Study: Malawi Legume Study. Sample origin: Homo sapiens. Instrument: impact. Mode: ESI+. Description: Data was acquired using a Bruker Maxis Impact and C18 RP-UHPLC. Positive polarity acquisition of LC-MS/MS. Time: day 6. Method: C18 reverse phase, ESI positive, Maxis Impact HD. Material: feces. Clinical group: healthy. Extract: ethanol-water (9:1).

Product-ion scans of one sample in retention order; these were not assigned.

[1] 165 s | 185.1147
```text
101.9469 Th / 9,
135.0080 Th / 10,
143.9997 Th / 9,
144.9281 Th / 10,
145.0326 Th / 11,
155.0264 Th / 9,
162.0069 Th / 16,
163.1094 Th / 8,
167.1069 Th / 9,
185.1152 Th / 100
```

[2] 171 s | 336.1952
```text
120.0802 Th / 100,
143.1203 Th / 89,
170.9965 Th / 31,
187.0554 Th / 50,
218.1059 Th / 30,
229.0915 Th / 36,
233.1620 Th / 75,
241.0961 Th / 53,
275.0654 Th / 42,
308.9211 Th / 49
```

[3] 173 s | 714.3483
```text
136.0791 Th / 38,
178.1040 Th / 28,
187.1451 Th / 47,
205.1081 Th / 44,
226.1195 Th / 37,
440.1485 Th / 28,
500.2280 Th / 38,
581.3104 Th / 40,
635.9008 Th / 32,
714.3463 Th / 100
```

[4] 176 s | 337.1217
```text
110.0719 Th / 24,
120.0840 Th / 100,
136.0083 Th / 32,
182.0816 Th / 27,
192.0447 Th / 32,
193.0559 Th / 27,
199.1087 Th / 23,
203.1796 Th / 23,
242.1958 Th / 32,
312.9401 Th / 32
```

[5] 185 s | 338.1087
```text
86.0953 Th / 20,
129.0935 Th / 18,
136.0779 Th / 36,
244.1188 Th / 23,
244.9801 Th / 21,
254.9173 Th / 18,
257.1920 Th / 20,
313.9819 Th / 18,
322.8526 Th / 23,
338.1073 Th / 100
```

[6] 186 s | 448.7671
```text
86.0975 Th / 22,
100.1162 Th / 12,
187.0584 Th / 11,
187.1066 Th / 100,
188.1115 Th / 19,
284.1925 Th / 13,
382.1796 Th / 12,
396.1175 Th / 16,
415.2385 Th / 12,
441.4647 Th / 13
```

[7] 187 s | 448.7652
```text
187.1110 Th / 100,
197.1267 Th / 11,
198.0933 Th / 10,
215.0189 Th / 10,
247.9796 Th / 10,
253.1643 Th / 12,
281.1457 Th / 11,
295.9867 Th / 11,
412.8866 Th / 10,
425.9113 Th / 12
```

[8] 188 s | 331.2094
```text
113.0199 Th / 3,
120.0835 Th / 5,
149.0592 Th / 12,
176.0070 Th / 4,
269.1444 Th / 3,
301.1220 Th / 5,
303.1880 Th / 4,
307.7979 Th / 4,
329.1975 Th / 18,
331.2107 Th / 100
```

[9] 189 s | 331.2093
```text
197.1296 Th / 2,
265.1873 Th / 2,
273.0890 Th / 3,
294.9705 Th / 3,
301.1159 Th / 6,
311.8468 Th / 3,
320.6700 Th / 3,
325.9033 Th / 3,
329.1918 Th / 12,
331.2104 Th / 100
```

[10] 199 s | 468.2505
```text
196.0991 Th / 14,
269.1289 Th / 12,
285.1622 Th / 44,
286.1555 Th / 19,
344.1724 Th / 56,
403.8211 Th / 13,
404.8802 Th / 14,
408.9458 Th / 15,
465.2467 Th / 11,
468.2455 Th / 100
```

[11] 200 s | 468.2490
```text
211.1175 Th / 14,
212.1293 Th / 15,
215.0278 Th / 13,
285.1603 Th / 49,
286.1767 Th / 12,
343.1625 Th / 14,
344.1776 Th / 59,
345.1769 Th / 21,
466.2314 Th / 20,
468.2521 Th / 100
```

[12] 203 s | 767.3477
```text
519.2015 Th / 100,
520.1999 Th / 29,
521.2018 Th / 13,
574.0554 Th / 7,
623.0489 Th / 8,
671.3254 Th / 8,
677.0883 Th / 8,
746.9698 Th / 8,
765.3364 Th / 17,
767.3484 Th / 96
```

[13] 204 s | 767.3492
```text
343.1654 Th / 13,
519.1974 Th / 100,
520.2050 Th / 16,
521.2024 Th / 8,
591.3123 Th / 4,
643.2743 Th / 4,
765.3267 Th / 19,
767.3468 Th / 61
```

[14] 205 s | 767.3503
```text
164.0710 Th / 5,
343.1656 Th / 29,
385.1758 Th / 8,
519.1468 Th / 7,
519.1968 Th / 100,
520.1997 Th / 19,
521.2067 Th / 6,
642.2729 Th / 8,
765.3312 Th / 25,
767.3473 Th / 85
```

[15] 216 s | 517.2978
```text
126.0238 Th / 22,
319.2381 Th / 13,
337.2577 Th / 21,
355.2637 Th / 31,
445.1776 Th / 11,
462.2703 Th / 22,
463.2760 Th / 10,
480.2785 Th / 100,
481.2811 Th / 17,
498.2944 Th / 12
```

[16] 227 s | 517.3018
```text
126.0219 Th / 14,
199.1489 Th / 9,
319.2428 Th / 10,
337.2527 Th / 24,
462.2681 Th / 100,
463.2705 Th / 25,
464.2694 Th / 11,
480.2780 Th / 30,
481.2798 Th / 10,
498.2899 Th / 10
```

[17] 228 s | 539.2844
```text
148.0035 Th / 100,
395.2554 Th / 35,
413.2608 Th / 55,
414.2687 Th / 19,
484.2492 Th / 64,
485.2456 Th / 15,
502.2599 Th / 37,
520.2720 Th / 42,
537.2324 Th / 12,
539.2840 Th / 48
```

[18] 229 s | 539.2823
```text
148.0037 Th / 100,
395.2541 Th / 15,
396.2655 Th / 18,
413.2691 Th / 52,
484.2518 Th / 45,
485.2626 Th / 18,
502.2617 Th / 67,
520.2680 Th / 86,
521.2766 Th / 16,
539.2866 Th / 66
```

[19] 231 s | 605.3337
```text
180.1001 Th / 10,
210.1182 Th / 9,
211.1248 Th / 12,
357.1805 Th / 100,
358.1893 Th / 15,
468.2383 Th / 10,
481.2593 Th / 13,
539.6303 Th / 10,
603.3179 Th / 27,
605.3371 Th / 32
```

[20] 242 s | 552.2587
```text
197.0813 Th / 43,
354.0869 Th / 9,
454.2909 Th / 100,
455.3017 Th / 27,
457.3162 Th / 11,
470.2489 Th / 10,
498.9392 Th / 9,
508.0347 Th / 13,
522.2291 Th / 11,
547.2387 Th / 9
```

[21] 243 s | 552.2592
```text
159.1105 Th / 7,
161.0146 Th / 7,
197.0815 Th / 41,
231.1055 Th / 10,
258.1189 Th / 9,
275.1170 Th / 7,
388.1390 Th / 8,
454.2905 Th / 100,
455.2997 Th / 38,
543.9868 Th / 8
```

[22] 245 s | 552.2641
```text
197.0803 Th / 12,
218.9906 Th / 7,
232.2824 Th / 6,
242.1224 Th / 7,
337.1227 Th / 6,
454.2939 Th / 100,
455.2957 Th / 26,
472.3091 Th / 6,
502.9132 Th / 6,
552.2588 Th / 8
```

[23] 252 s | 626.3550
```text
201.1615 Th / 11,
363.3034 Th / 11,
381.3193 Th / 62,
399.3234 Th / 53,
414.2961 Th / 42,
415.2985 Th / 17,
432.3118 Th / 26,
593.3742 Th / 21,
623.0316 Th / 100,
624.0338 Th / 24
```

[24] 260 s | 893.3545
```text
241.1289 Th / 12,
277.3133 Th / 12,
281.1332 Th / 15,
299.1415 Th / 100,
300.1469 Th / 24,
431.1855 Th / 15,
475.1722 Th / 63,
476.1703 Th / 12,
761.3253 Th / 13,
763.2971 Th / 14
```

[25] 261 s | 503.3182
```text
273.0214 Th / 10,
276.0925 Th / 9,
293.0723 Th / 8,
353.9669 Th / 8,
369.8095 Th / 10,
405.0211 Th / 8,
433.0335 Th / 8,
437.6796 Th / 9,
465.0185 Th / 17,
503.3219 Th / 100
```

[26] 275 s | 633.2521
```text
136.9182 Th / 14,
254.1516 Th / 18,
299.1495 Th / 20,
327.1352 Th / 18,
427.1551 Th / 19,
457.3204 Th / 17,
459.3424 Th / 100,
460.3498 Th / 23,
538.2587 Th / 15,
633.2552 Th / 31
```

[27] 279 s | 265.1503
```text
148.0654 Th / 35,
150.0056 Th / 60,
155.1016 Th / 32,
168.0210 Th / 51,
222.1250 Th / 33,
235.0940 Th / 43,
245.1381 Th / 59,
254.1469 Th / 100,
256.1476 Th / 32,
263.1525 Th / 42
```

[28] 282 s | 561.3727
```text
136.9333 Th / 64,
246.9384 Th / 62,
367.3344 Th / 84,
383.3290 Th / 100,
395.2502 Th / 74,
421.1439 Th / 66,
493.9650 Th / 82,
518.4456 Th / 64,
524.3171 Th / 76,
542.8132 Th / 70
```

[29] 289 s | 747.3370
```text
299.1393 Th / 100,
300.1409 Th / 21,
461.1371 Th / 9,
461.1880 Th / 38,
462.2018 Th / 10,
473.7293 Th / 8,
556.7076 Th / 8,
586.4182 Th / 13,
620.7263 Th / 10,
632.9899 Th / 7
```

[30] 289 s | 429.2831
```text
85.0273 Th / 6,
181.0700 Th / 7,
235.0267 Th / 6,
306.2140 Th / 8,
320.1081 Th / 6,
404.6566 Th / 7,
411.2888 Th / 7,
413.3051 Th / 7,
414.2996 Th / 17,
429.2818 Th / 100
```
